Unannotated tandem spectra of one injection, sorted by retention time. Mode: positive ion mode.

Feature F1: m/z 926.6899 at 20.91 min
{"MZ": [303.2296, 409.3438, 437.3396, 438.3426, 455.3527, 456.3520, 457.3629, 472.3826, 473.3840], "h": [6, 12, 13, 12, 100, 36, 7, 54, 20]}

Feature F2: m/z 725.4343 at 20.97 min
{"MZ": [83.0477, 125.0943, 135.1130, 160.1212, 187.1607, 191.1448, 215.1635, 243.2140, 267.2098, 285.2256, 286.2186, 286.2724, 301.2173, 303.2340, 304.2350, 305.2679, 389.2169, 407.2441], "h": [6, 6, 5, 7, 8, 5, 5, 8, 16, 19, 9, 6, 17, 100, 18, 6, 6, 10]}

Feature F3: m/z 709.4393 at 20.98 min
{"MZ": [81.0686, 107.0788, 123.1113, 267.2099, 285.2203, 287.2438, 303.2299, 304.2405, 305.2464, 335.2038, 371.2089, 387.2178, 389.2284, 389.2966, 390.2306, 407.2529, 407.2794, 692.4421], "h": [11, 13, 10, 12, 24, 10, 100, 33, 14, 11, 18, 13, 49, 16, 14, 12, 16, 10]}

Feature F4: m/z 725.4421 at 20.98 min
{"MZ": [81.0694, 95.0834, 125.0888, 149.1384, 151.1105, 177.1121, 177.1927, 201.1489, 267.2128, 285.2171, 301.2080, 303.2305, 304.2384, 319.2244, 389.2299, 407.2378, 408.2478, 691.4877], "h": [6, 6, 5, 5, 5, 5, 5, 5, 12, 21, 18, 100, 22, 5, 13, 10, 8, 7]}

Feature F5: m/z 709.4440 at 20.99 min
{"MZ": [119.0839, 121.1031, 161.1274, 191.1447, 267.2104, 269.2330, 285.2178, 286.2286, 303.2301, 304.2331, 305.2459, 321.2330, 353.2236, 371.2200, 387.2128, 389.2312, 390.2238, 407.2430], "h": [7, 10, 11, 8, 12, 10, 28, 9, 100, 24, 24, 16, 8, 14, 9, 34, 7, 10]}

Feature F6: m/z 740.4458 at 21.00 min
{"MZ": [147.0381, 184.0649, 193.1273, 267.2183, 285.2219, 297.1935, 303.2314, 304.2368, 317.2092, 317.2495, 319.2247, 421.2185, 422.2008, 422.2288, 723.4451, 726.5322], "h": [5, 7, 6, 11, 18, 5, 100, 14, 9, 9, 5, 25, 7, 10, 7, 6]}

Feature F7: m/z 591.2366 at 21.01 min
{"MZ": [277.2379, 297.2219, 547.5255], "h": [98, 98, 100]}

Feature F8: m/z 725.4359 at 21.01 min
{"MZ": [81.0685, 101.0562, 133.1124, 135.1199, 145.1039, 161.1379, 241.1673, 241.1968, 267.2130, 285.2183, 287.2178, 299.1928, 301.2354, 303.2305, 304.2285, 368.3252, 389.2267, 407.2384], "h": [7, 6, 7, 5, 6, 7, 5, 6, 7, 34, 6, 14, 9, 100, 21, 5, 7, 9]}

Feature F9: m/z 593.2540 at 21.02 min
{"MZ": [123.0863, 508.3009, 591.2515], "h": [9, 9, 100]}

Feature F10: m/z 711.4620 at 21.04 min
{"MZ": [119.0810, 123.1198, 161.1316, 185.1306, 199.1486, 267.2100, 269.2246, 285.2183, 287.2367, 288.2361, 303.2283, 304.2390, 305.2485, 305.3207, 306.2505, 389.2339, 407.2451, 693.4666], "h": [7, 7, 8, 6, 6, 9, 12, 19, 18, 9, 100, 14, 67, 7, 13, 6, 5, 6]}

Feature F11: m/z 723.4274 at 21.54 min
{"MZ": [81.0667, 133.1053, 149.1310, 172.1358, 173.1360, 199.1426, 267.2139, 285.2167, 286.2210, 291.2225, 303.2318, 304.2389, 696.8746], "h": [5, 5, 5, 5, 5, 5, 8, 16, 4, 6, 100, 20, 5]}

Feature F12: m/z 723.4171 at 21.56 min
{"MZ": [95.0863, 109.0641, 133.1059, 171.1116, 243.1780, 259.1966, 261.2153, 267.2122, 268.2218, 285.2224, 286.2285, 299.1993, 303.2310, 304.2372, 421.2425], "h": [4, 6, 6, 4, 4, 4, 5, 7, 6, 15, 4, 7, 100, 18, 6]}

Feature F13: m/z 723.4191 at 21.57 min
{"MZ": [285.2241, 303.2304, 304.2320, 305.2380, 317.2177, 317.2594], "h": [16, 100, 23, 9, 8, 5]}

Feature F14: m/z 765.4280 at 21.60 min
{"MZ": [81.0729, 133.0955, 147.0883, 179.1377, 203.1663, 267.2038, 285.2195, 303.2330, 304.2354, 305.2272, 359.2143, 409.3683, 463.2656], "h": [8, 7, 5, 9, 5, 12, 14, 100, 10, 6, 6, 7, 5]}

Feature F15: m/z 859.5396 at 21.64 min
{"MZ": [135.0818, 135.1174, 191.1415, 257.2259, 267.2040, 285.2242, 299.1976, 303.2297, 303.3568, 304.2348, 305.2690, 337.1973, 435.3206, 436.3359, 453.3383, 454.3362, 550.8079, 557.3895], "h": [7, 6, 9, 5, 6, 12, 9, 100, 6, 9, 6, 7, 32, 5, 26, 10, 7, 5]}

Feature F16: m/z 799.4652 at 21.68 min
{"MZ": [109.0979, 193.1673, 267.2181, 285.2162, 303.2325, 304.2328, 319.2372, 393.2690, 497.2863], "h": [4, 4, 8, 14, 100, 24, 5, 5, 4]}

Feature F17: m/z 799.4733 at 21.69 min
{"MZ": [161.1303, 259.2042, 267.2157, 285.2221, 303.2304, 304.2350, 497.2755], "h": [4, 5, 5, 11, 100, 15, 6]}

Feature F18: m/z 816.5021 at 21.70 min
{"MZ": [161.1277, 187.1457, 221.1375, 227.1635, 267.2032, 285.2143, 303.2326, 304.2383, 304.3084, 305.2416, 362.6810, 391.2404, 392.2491, 497.2709, 497.3294, 499.2518, 799.4988, 800.4391], "h": [8, 6, 5, 6, 7, 15, 100, 25, 6, 6, 6, 7, 6, 17, 17, 6, 5, 6]}

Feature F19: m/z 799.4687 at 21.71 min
{"MZ": [81.0684, 267.2050, 285.2187, 303.2318, 304.2381, 497.2721], "h": [5, 9, 13, 100, 22, 5]}

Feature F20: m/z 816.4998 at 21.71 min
{"MZ": [149.1184, 227.1760, 259.2322, 267.2120, 285.2186, 286.2224, 303.2329, 304.2325, 497.2750, 498.2815, 799.5011, 800.4445], "h": [6, 6, 4, 8, 11, 4, 100, 21, 18, 7, 9, 5]}

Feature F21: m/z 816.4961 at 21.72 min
{"MZ": [285.2230, 303.2306, 304.2355, 497.2703, 498.2753, 799.5023], "h": [10, 100, 23, 11, 5, 6]}

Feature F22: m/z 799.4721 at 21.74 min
{"MZ": [95.0862, 267.2079, 285.2228, 286.2242, 303.2303, 304.2293, 497.2759], "h": [6, 6, 12, 6, 100, 27, 4]}

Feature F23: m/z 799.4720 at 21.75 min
{"MZ": [161.1359, 267.2112, 285.2216, 303.2329, 304.2357, 497.2685], "h": [5, 6, 15, 100, 21, 7]}

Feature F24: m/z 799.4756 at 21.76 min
{"MZ": [161.1294, 267.2084, 285.2195, 287.2394, 303.2314, 304.2330, 497.2791], "h": [4, 6, 11, 4, 100, 23, 7]}

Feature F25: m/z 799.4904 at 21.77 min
{"MZ": [267.2157, 285.2199, 303.2311, 304.2364, 497.2673], "h": [7, 18, 100, 23, 5]}

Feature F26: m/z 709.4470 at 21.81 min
{"MZ": [123.1216, 133.1005, 218.1801, 225.1838, 255.2000, 267.2028, 285.2216, 286.2364, 289.2765, 301.2112, 303.2289, 304.2377, 305.2726, 309.2058, 353.2231, 371.2212, 393.2760], "h": [8, 6, 6, 5, 7, 10, 49, 8, 6, 14, 100, 13, 7, 6, 6, 10, 9]}

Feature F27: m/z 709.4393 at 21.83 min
{"MZ": [95.0863, 135.1170, 149.0937, 161.1251, 189.1925, 215.1743, 227.1853, 257.2274, 267.2191, 285.2219, 303.2327, 304.2439, 321.2405, 326.2310, 371.2239, 372.2304, 389.2223, 393.2907], "h": [8, 7, 8, 8, 7, 7, 7, 6, 15, 20, 100, 14, 7, 8, 7, 8, 12, 7]}

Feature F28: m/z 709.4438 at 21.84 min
{"MZ": [137.1402, 161.1299, 179.1395, 191.1599, 197.1323, 201.1292, 227.1787, 241.2005, 259.2040, 267.2100, 285.2217, 286.2194, 303.2338, 304.2325, 371.2292, 389.2279, 393.2589, 709.4537], "h": [6, 11, 5, 7, 6, 6, 6, 6, 6, 22, 23, 6, 100, 36, 6, 7, 13, 8]}

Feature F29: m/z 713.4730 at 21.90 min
{"MZ": [107.0850, 121.1022, 134.1526, 157.0930, 161.1285, 174.1357, 208.1653, 227.1844, 233.1840, 267.2081, 285.2159, 286.2267, 289.2633, 303.2298, 304.2377, 305.2248, 307.2594], "h": [9, 5, 6, 5, 6, 6, 5, 6, 7, 10, 14, 7, 8, 100, 14, 7, 5]}

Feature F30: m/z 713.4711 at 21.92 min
{"MZ": [95.0472, 109.0638, 123.1139, 131.0885, 133.1111, 135.1172, 147.1332, 227.1781, 236.2156, 267.2099, 285.2198, 289.2229, 303.2298, 304.2355, 307.2660, 411.2734, 411.3716, 423.3749], "h": [6, 6, 7, 6, 7, 6, 7, 8, 6, 6, 11, 6, 100, 25, 16, 5, 5, 5]}

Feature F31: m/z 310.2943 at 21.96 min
{"MZ": [69.0688, 71.0848, 79.0526, 81.0689, 83.0856, 86.0608, 95.0855, 97.0649, 97.1006, 100.0757, 109.1006, 111.0785, 111.1172, 114.0932, 121.1040, 128.1067, 135.1161, 139.1116], "h": [64, 30, 20, 38, 100, 23, 45, 24, 48, 18, 20, 21, 20, 28, 25, 21, 20, 19]}

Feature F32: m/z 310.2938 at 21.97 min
{"MZ": [67.0550, 69.0698, 71.0846, 81.0701, 83.0846, 93.0721, 95.0852, 97.0650, 97.1020, 100.0755, 109.1014, 111.0791, 111.1156, 114.0907, 121.1026, 128.1084, 135.1168, 149.1337], "h": [20, 69, 27, 34, 100, 19, 48, 20, 68, 29, 18, 18, 29, 29, 30, 18, 21, 17]}

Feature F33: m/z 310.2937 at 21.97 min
{"MZ": [67.0531, 69.0701, 71.0829, 83.0847, 85.1010, 93.0704, 95.0848, 97.0656, 97.1017, 100.0757, 111.0810, 111.1167, 114.0897, 121.1009, 125.0966, 128.1090, 135.1182, 149.1304], "h": [17, 64, 39, 100, 25, 16, 36, 25, 77, 37, 24, 36, 33, 22, 18, 22, 29, 24]}

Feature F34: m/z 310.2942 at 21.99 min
{"MZ": [69.0714, 71.0856, 81.0693, 83.0846, 86.0592, 93.0683, 95.0857, 97.0641, 97.1009, 100.0754, 107.0859, 109.0996, 111.0793, 111.1169, 114.0922, 121.1009, 135.1159, 149.1317], "h": [81, 23, 25, 100, 20, 23, 35, 23, 58, 23, 18, 35, 25, 21, 36, 23, 27, 19]}

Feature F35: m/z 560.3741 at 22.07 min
{"MZ": [81.0698, 82.0712, 95.0821, 121.1014, 137.1305, 138.1369, 161.1338, 179.1478, 187.1431, 197.1323, 199.1453, 267.2069, 285.2232, 286.2286, 303.2295, 304.2372, 407.2465, 408.2352], "h": [62, 10, 9, 6, 48, 14, 8, 7, 6, 7, 6, 21, 17, 9, 100, 24, 19, 6]}

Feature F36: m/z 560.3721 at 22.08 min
{"MZ": [81.0699, 95.0891, 107.0868, 123.1169, 135.1131, 137.1325, 161.1332, 163.1142, 259.2076, 267.2080, 275.2390, 285.2234, 286.2263, 303.2321, 303.3521, 304.2408, 305.2357, 407.2445], "h": [62, 7, 6, 6, 14, 49, 8, 5, 6, 14, 5, 27, 6, 100, 5, 23, 5, 14]}

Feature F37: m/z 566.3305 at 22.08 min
{"MZ": [343.2173, 344.2243, 429.2220, 430.2304, 430.2928, 504.2535], "h": [5, 4, 100, 19, 7, 6]}

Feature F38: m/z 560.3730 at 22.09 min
{"MZ": [81.0699, 137.1331, 149.1160, 161.1293, 179.1395, 227.1819, 267.2144, 268.2146, 275.2302, 285.2179, 285.2577, 286.2278, 303.2336, 304.2392, 407.2361], "h": [46, 34, 4, 5, 5, 5, 11, 5, 4, 23, 9, 4, 100, 18, 12]}

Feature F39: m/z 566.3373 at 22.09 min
{"MZ": [343.2203, 385.2331, 429.2247, 429.3747, 430.2254], "h": [10, 5, 100, 4, 18]}

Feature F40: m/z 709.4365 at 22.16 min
{"MZ": [109.1268, 135.1155, 149.1294, 161.1309, 175.1461, 179.1384, 187.1425, 229.1591, 267.2176, 275.2285, 285.2148, 286.2228, 287.2262, 289.2449, 303.2312, 303.2843, 304.2336, 305.2380], "h": [6, 8, 10, 6, 6, 5, 6, 6, 7, 6, 18, 8, 7, 6, 100, 18, 27, 6]}

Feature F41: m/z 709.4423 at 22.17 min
{"MZ": [81.0675, 107.0842, 137.0984, 147.1175, 161.1323, 227.1730, 267.2070, 275.2488, 285.2212, 303.2314, 304.2379], "h": [7, 5, 6, 7, 6, 6, 10, 5, 15, 100, 13]}

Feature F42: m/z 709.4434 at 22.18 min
{"MZ": [95.0876, 161.1311, 179.1422, 267.2102, 285.2202, 303.2310, 304.2321], "h": [5, 4, 4, 7, 14, 100, 21]}

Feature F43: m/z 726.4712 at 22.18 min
{"MZ": [267.2130, 285.2161, 303.2326, 304.2345], "h": [9, 16, 100, 18]}

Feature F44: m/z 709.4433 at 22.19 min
{"MZ": [161.1319, 257.2263, 267.2096, 285.2208, 286.2269, 303.2313, 304.2343], "h": [5, 4, 6, 18, 5, 100, 28]}

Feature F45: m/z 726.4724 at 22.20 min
{"MZ": [267.2077, 285.2196, 303.2312, 304.2351], "h": [9, 16, 100, 18]}

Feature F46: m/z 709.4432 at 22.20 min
{"MZ": [161.1328, 267.2120, 285.2209, 286.2288, 303.2308, 304.2357], "h": [5, 10, 18, 5, 100, 19]}

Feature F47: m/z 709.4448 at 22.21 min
{"MZ": [135.1165, 161.1323, 267.2089, 285.2224, 303.2316, 304.2351], "h": [4, 5, 10, 15, 100, 19]}

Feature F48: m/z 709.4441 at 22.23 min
{"MZ": [267.2116, 285.2209, 303.2319, 304.2359], "h": [9, 17, 100, 19]}

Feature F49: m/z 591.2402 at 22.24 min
{"MZ": [95.0870, 220.1219, 531.2769, 532.2820], "h": [96, 91, 93, 100]}

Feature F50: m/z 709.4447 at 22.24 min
{"MZ": [267.2103, 285.2221, 303.2316, 304.2344], "h": [9, 15, 100, 20]}

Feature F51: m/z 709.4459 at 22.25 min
{"MZ": [267.2119, 285.2228, 303.2319, 304.2350], "h": [10, 17, 100, 20]}

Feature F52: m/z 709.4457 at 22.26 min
{"MZ": [161.1321, 267.2124, 285.2222, 303.2316, 304.2357], "h": [5, 8, 16, 100, 18]}

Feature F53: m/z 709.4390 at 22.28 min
{"MZ": [161.1333, 267.2101, 285.2217, 286.2231, 303.2306, 304.2347], "h": [4, 9, 19, 4, 100, 22]}

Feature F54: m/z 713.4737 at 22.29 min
{"MZ": [95.0834, 135.1149, 149.1322, 227.1699, 259.2358, 267.2107, 285.2234, 286.2361, 287.2365, 288.2374, 303.2303, 304.2351, 305.2394, 391.2399, 393.2604, 411.2664, 695.4821, 696.4789], "h": [8, 10, 14, 9, 9, 13, 29, 9, 20, 12, 100, 35, 9, 12, 15, 15, 23, 14]}

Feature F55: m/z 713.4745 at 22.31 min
{"MZ": [81.0714, 95.0853, 179.1436, 227.1739, 259.2059, 267.2101, 285.2182, 286.2233, 287.2360, 303.2309, 304.2328, 305.2323, 391.2464, 393.2711, 394.2724, 411.2715, 695.4886, 696.4898], "h": [7, 8, 7, 10, 8, 9, 38, 17, 18, 100, 27, 10, 10, 17, 8, 13, 40, 19]}

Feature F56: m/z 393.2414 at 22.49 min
{"MZ": [83.0851, 95.0895, 107.0873, 109.0995, 121.0924, 133.1015, 147.1182, 159.1183, 161.1261, 302.1824, 376.2583, 377.2596, 378.2550], "h": [12, 9, 12, 8, 6, 6, 7, 5, 6, 5, 100, 24, 8]}

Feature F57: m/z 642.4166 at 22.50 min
{"MZ": [81.0676, 95.0856, 109.1046, 123.1149, 151.0734, 163.1445, 177.0872, 189.1696, 191.1965, 215.1416, 233.1524, 234.1525, 271.2426, 272.2428, 289.2522, 393.2614, 394.2670, 395.2712], "h": [7, 14, 11, 8, 8, 12, 14, 7, 10, 17, 56, 16, 30, 8, 26, 100, 30, 9]}

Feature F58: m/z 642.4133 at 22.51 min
{"MZ": [83.0878, 95.0842, 109.0997, 133.0955, 149.1328, 173.1357, 175.1541, 177.0875, 187.1516, 189.1659, 215.1435, 233.1544, 271.2427, 289.2421, 303.2293, 393.2641, 393.3206, 394.2677], "h": [13, 11, 20, 10, 13, 10, 13, 12, 13, 19, 22, 91, 19, 35, 15, 100, 29, 30]}

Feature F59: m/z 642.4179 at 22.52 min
{"MZ": [109.0992, 119.0879, 123.1163, 133.1022, 135.1173, 149.1317, 151.0736, 177.1738, 187.1464, 201.1610, 215.1419, 233.1523, 271.2369, 272.2450, 289.2473, 290.2538, 393.2654, 394.2699], "h": [10, 10, 10, 10, 8, 7, 8, 7, 14, 8, 15, 83, 27, 8, 33, 9, 100, 19]}

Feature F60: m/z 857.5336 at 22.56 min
{"MZ": [200.1647, 267.2208, 275.2581, 285.2272, 303.2318, 304.2367, 405.3189, 451.3203, 452.3347, 537.2819, 537.3399], "h": [7, 11, 8, 7, 100, 24, 11, 41, 10, 5, 5]}

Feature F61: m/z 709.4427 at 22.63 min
{"MZ": [81.0717, 119.0828, 125.0971, 135.1140, 137.0923, 159.1300, 177.1272, 179.1434, 187.1498, 211.1400, 241.1973, 243.1968, 267.2172, 285.2261, 303.2331, 304.2364, 305.2371, 389.2221], "h": [7, 4, 5, 8, 4, 5, 4, 5, 5, 5, 5, 4, 5, 23, 100, 21, 17, 4]}

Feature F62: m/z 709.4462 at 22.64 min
{"MZ": [107.0816, 109.0617, 109.0961, 123.1143, 133.0977, 137.0991, 161.1317, 179.1521, 203.1545, 259.2113, 267.2070, 269.2304, 285.2218, 303.2307, 304.2343, 304.2985, 305.2474], "h": [5, 5, 5, 4, 5, 4, 4, 7, 4, 6, 11, 6, 20, 100, 24, 5, 17]}

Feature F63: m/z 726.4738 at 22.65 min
{"MZ": [228.2394, 267.2162, 285.2220, 303.2290, 304.2291, 305.2326, 408.2341], "h": [4, 5, 15, 100, 24, 5, 4]}

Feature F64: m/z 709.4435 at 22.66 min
{"MZ": [133.1007, 227.1827, 257.2281, 259.1983, 267.2106, 285.2247, 286.2272, 287.2402, 303.2308, 304.2311, 305.2457], "h": [4, 6, 5, 4, 10, 17, 5, 4, 100, 24, 11]}

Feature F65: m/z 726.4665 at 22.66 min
{"MZ": [267.2091, 285.2168, 286.2231, 303.2304, 304.2315, 305.2445], "h": [6, 12, 4, 100, 18, 5]}

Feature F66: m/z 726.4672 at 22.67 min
{"MZ": [267.2112, 285.2160, 303.2313, 304.2308], "h": [7, 11, 100, 18]}

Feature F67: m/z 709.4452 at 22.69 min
{"MZ": [81.0712, 135.1167, 137.0950, 257.2288, 259.2102, 267.2102, 285.2186, 303.2314, 304.2334, 305.2469], "h": [5, 5, 4, 5, 4, 9, 26, 100, 19, 7]}

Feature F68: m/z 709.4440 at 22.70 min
{"MZ": [81.0693, 123.1228, 161.1311, 179.1418, 227.1776, 267.2087, 275.2353, 285.2211, 286.2240, 303.2307, 304.2376, 305.2473], "h": [5, 4, 5, 4, 5, 10, 6, 23, 6, 100, 22, 5]}

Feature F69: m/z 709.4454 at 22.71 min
{"MZ": [81.0706, 109.0663, 133.1029, 161.1333, 267.2114, 275.2294, 285.2208, 287.2342, 303.2317, 304.2350, 305.2472], "h": [4, 7, 4, 4, 8, 5, 16, 5, 100, 22, 8]}

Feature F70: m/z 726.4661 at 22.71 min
{"MZ": [267.2073, 285.2258, 303.2325, 304.2352], "h": [6, 11, 100, 21]}

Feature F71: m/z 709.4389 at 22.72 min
{"MZ": [81.0699, 161.1348, 179.1412, 201.1679, 207.1379, 257.2292, 267.2078, 285.2183, 286.2173, 303.2317, 304.2346, 305.2414], "h": [4, 5, 5, 5, 4, 4, 11, 18, 4, 100, 23, 10]}

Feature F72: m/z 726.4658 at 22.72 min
{"MZ": [267.2109, 285.2225, 286.2191, 303.2301, 304.2327, 305.2316], "h": [5, 12, 4, 100, 21, 5]}

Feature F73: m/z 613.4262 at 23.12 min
{"MZ": [81.0680, 95.0852, 109.1030, 119.0832, 121.0987, 147.1155, 165.0538, 175.1467, 203.1780, 221.1121, 271.1689, 271.2367, 289.1766, 289.2530, 289.3048, 307.1931, 307.2640, 308.2697], "h": [10, 11, 9, 13, 10, 14, 9, 11, 27, 16, 15, 32, 24, 28, 10, 15, 100, 18]}

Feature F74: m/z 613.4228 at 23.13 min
{"MZ": [95.0836, 109.1012, 119.0868, 121.1004, 123.1157, 147.1180, 203.1830, 215.1714, 221.1197, 271.1647, 271.2418, 289.2496, 290.1793, 290.2605, 307.1905, 307.2621, 308.2681, 595.4381], "h": [24, 15, 24, 20, 18, 15, 29, 19, 21, 16, 29, 23, 14, 14, 28, 100, 27, 16]}

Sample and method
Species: Eremophila platycalyx
Acquired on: micrOTOF-Q II
Setting: eremean
Phylogenetic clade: h11
Material: leaf extract
Project: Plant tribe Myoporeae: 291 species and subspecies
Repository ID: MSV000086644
